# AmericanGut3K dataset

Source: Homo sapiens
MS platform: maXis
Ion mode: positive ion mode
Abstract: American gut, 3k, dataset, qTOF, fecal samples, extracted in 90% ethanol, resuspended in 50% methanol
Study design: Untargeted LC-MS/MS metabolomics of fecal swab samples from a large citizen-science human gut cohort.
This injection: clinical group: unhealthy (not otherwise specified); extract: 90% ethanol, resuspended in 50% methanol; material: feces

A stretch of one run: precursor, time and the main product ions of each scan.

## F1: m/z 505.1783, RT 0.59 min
129.1038 : 4 | 136.0622 : 7 | 136.9146 : 5 | 137.0450 : 100 | 138.0480 : 11 | 152.0511 : 7 | 153.0450 : 5 | 153.0697 : 6 | 163.0878 : 6 | 179.0013 : 5 | 182.0365 : 5 | 231.1004 : 4 | 246.0420 : 4 | 247.1246 : 7 | 248.9905 : 4 | 249.1220 : 4 | 250.1085 : 4 | 253.0955 : 14 | 254.0972 : 4 | 282.1121 : 4 | 284.0702 : 4 | 299.0347 : 5 | 314.8926 : 4 | 319.1346 : 4 | 328.9261 : 5 | 349.0834 : 4 | 386.9927 : 5 | 445.5055 : 5

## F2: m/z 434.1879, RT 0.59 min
130.0680 : 4 | 132.0770 : 4 | 141.1002 : 3 | 144.0486 : 5 | 159.0257 : 11 | 161.0832 : 4 | 169.0989 : 7 | 170.1329 : 4 | 175.0783 : 3 | 191.0272 : 4 | 200.0531 : 4 | 201.0657 : 12 | 208.9786 : 4 | 233.1121 : 4 | 266.1015 : 5 | 270.9589 : 3 | 275.0746 : 6 | 294.1444 : 5 | 314.0535 : 3 | 321.1548 : 4 | 322.1041 : 4 | 347.1643 : 7 | 350.1393 : 3 | 350.1744 : 4 | 363.1139 : 4 | 392.1821 : 10 | 416.1660 : 9 | 434.1908 : 100

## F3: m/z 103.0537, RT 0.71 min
77.0384 : 5 | 88.0233 : 7 | 95.0513 : 12 | 103.0535 : 100

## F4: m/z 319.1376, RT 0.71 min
85.0112 : 7 | 111.0420 : 6 | 135.0701 : 7 | 136.9326 : 6 | 147.0831 : 6 | 157.1334 : 5 | 162.9734 : 5 | 184.0442 : 7 | 198.9768 : 9 | 201.0783 : 6 | 206.0721 : 8 | 212.0858 : 6 | 233.1146 : 5 | 243.0311 : 6 | 261.1111 : 5 | 264.0925 : 5 | 268.0420 : 8 | 272.0186 : 6 | 275.0316 : 6 | 282.0437 : 5 | 285.0938 : 6 | 291.1393 : 5 | 292.0614 : 5 | 300.0886 : 5 | 300.1261 : 5 | 303.0412 : 6 | 317.2244 : 12 | 319.1376 : 100

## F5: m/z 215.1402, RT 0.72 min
86.0957 : 7 | 103.0377 : 7 | 115.0345 : 6 | 115.9789 : 11 | 116.0698 : 100 | 118.0824 : 5 | 118.9467 : 5 | 145.1288 : 7 | 152.1098 : 7 | 156.0620 : 4 | 158.0667 : 4 | 158.0800 : 6 | 168.0715 : 4 | 168.1141 : 7 | 182.0356 : 9 | 185.0596 : 6 | 193.0008 : 6 | 195.0777 : 4 | 196.0664 : 6 | 196.1372 : 6 | 197.1265 : 4 | 205.0023 : 6 | 206.0774 : 8 | 215.1386 : 80

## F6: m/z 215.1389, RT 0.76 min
86.0954 : 4 | 101.1035 : 4 | 116.0698 : 100 | 116.1005 : 3 | 126.0707 : 2 | 126.0943 : 3 | 128.1088 : 7 | 129.1129 : 3 | 131.0034 : 4 | 140.0700 : 6 | 155.1256 : 3 | 168.0314 : 4 | 168.0606 : 4 | 169.1310 : 6 | 171.1535 : 8 | 172.0419 : 5 | 178.0692 : 5 | 180.0319 : 3 | 182.0322 : 4 | 184.0493 : 5 | 191.1133 : 5 | 198.1494 : 2 | 198.1744 : 3 | 199.1006 : 4 | 208.9975 : 5 | 215.1370 : 77

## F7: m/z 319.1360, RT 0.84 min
84.0794 : 7 | 99.0812 : 12 | 118.0864 : 8 | 130.0897 : 13 | 134.0565 : 8 | 136.9249 : 11 | 139.0932 : 8 | 145.0243 : 7 | 160.0786 : 12 | 171.1689 : 8 | 172.1533 : 14 | 177.0988 : 7 | 200.0818 : 7 | 201.1239 : 9 | 205.0780 : 8 | 209.0290 : 9 | 211.0034 : 7 | 215.1066 : 11 | 235.0532 : 10 | 235.1168 : 8 | 258.1550 : 11 | 269.0271 : 8 | 276.0899 : 7 | 303.1509 : 8 | 306.9108 : 12 | 309.0856 : 9 | 317.1695 : 13 | 319.1355 : 100

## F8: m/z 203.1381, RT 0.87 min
86.0509 : 12 | 86.0917 : 9 | 132.1009 : 100 | 156.1369 : 6 | 157.1320 : 31 | 158.1365 : 21 | 163.9329 : 6 | 168.0455 : 9 | 174.0938 : 11 | 176.2224 : 5 | 177.0376 : 9 | 177.9803 : 5 | 178.9960 : 8 | 185.1194 : 10 | 186.0929 : 23 | 186.1169 : 14 | 203.1395 : 65

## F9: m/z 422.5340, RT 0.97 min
149.0101 : 92 | 167.0126 : 56 | 167.9909 : 54 | 182.9666 : 59 | 185.9440 : 59 | 192.9784 : 44 | 195.1131 : 92 | 220.1267 : 69 | 244.9229 : 69 | 245.0928 : 56 | 248.9782 : 49 | 256.1396 : 100 | 268.0771 : 54 | 274.9278 : 44 | 279.1432 : 90 | 301.1419 : 56 | 305.9505 : 64 | 308.8993 : 59 | 328.1485 : 46 | 330.0525 : 46 | 338.0243 : 69 | 352.9297 : 59 | 357.2136 : 54 | 375.2163 : 62 | 378.0074 : 62 | 394.9919 : 69 | 402.0979 : 54 | 408.8329 : 46

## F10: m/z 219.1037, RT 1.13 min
103.0759 : 11 | 129.1060 : 16 | 136.9380 : 20 | 137.0402 : 14 | 144.1008 : 13 | 149.0078 : 11 | 161.0101 : 16 | 167.0230 : 9 | 177.0490 : 11 | 177.9271 : 14 | 184.9781 : 10 | 191.0743 : 18 | 194.9416 : 9 | 195.0177 : 11 | 200.0769 : 18 | 202.0659 : 13 | 209.0140 : 14 | 211.8710 : 14 | 213.9692 : 15 | 217.1070 : 100 | 219.1073 : 60

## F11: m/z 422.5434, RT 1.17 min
127.0371 : 43 | 131.0016 : 45 | 139.0508 : 49 | 151.0617 : 49 | 166.0952 : 61 | 168.0222 : 71 | 210.0474 : 47 | 221.7815 : 49 | 245.0957 : 57 | 267.0134 : 61 | 269.0396 : 55 | 276.9897 : 51 | 277.0610 : 33 | 280.1199 : 53 | 280.9428 : 47 | 293.0290 : 49 | 304.9395 : 53 | 311.9434 : 57 | 330.9290 : 57 | 330.9620 : 67 | 359.2471 : 35 | 373.9753 : 61 | 376.9894 : 100 | 377.0159 : 80 | 386.0240 : 57 | 403.9268 : 49 | 408.1248 : 43 | 420.1999 : 39

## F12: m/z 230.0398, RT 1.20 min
84.0781 : 50 | 95.0849 : 74 | 97.0105 : 50 | 110.9762 : 66 | 111.0410 : 55 | 111.9885 : 74 | 115.0773 : 47 | 129.1033 : 42 | 143.0270 : 63 | 154.9727 : 90 | 157.9881 : 82 | 167.9171 : 55 | 177.0153 : 87 | 184.1013 : 100 | 184.9256 : 45 | 186.0314 : 58 | 187.9631 : 47 | 209.0649 : 74 | 211.0200 : 53 | 219.0830 : 50
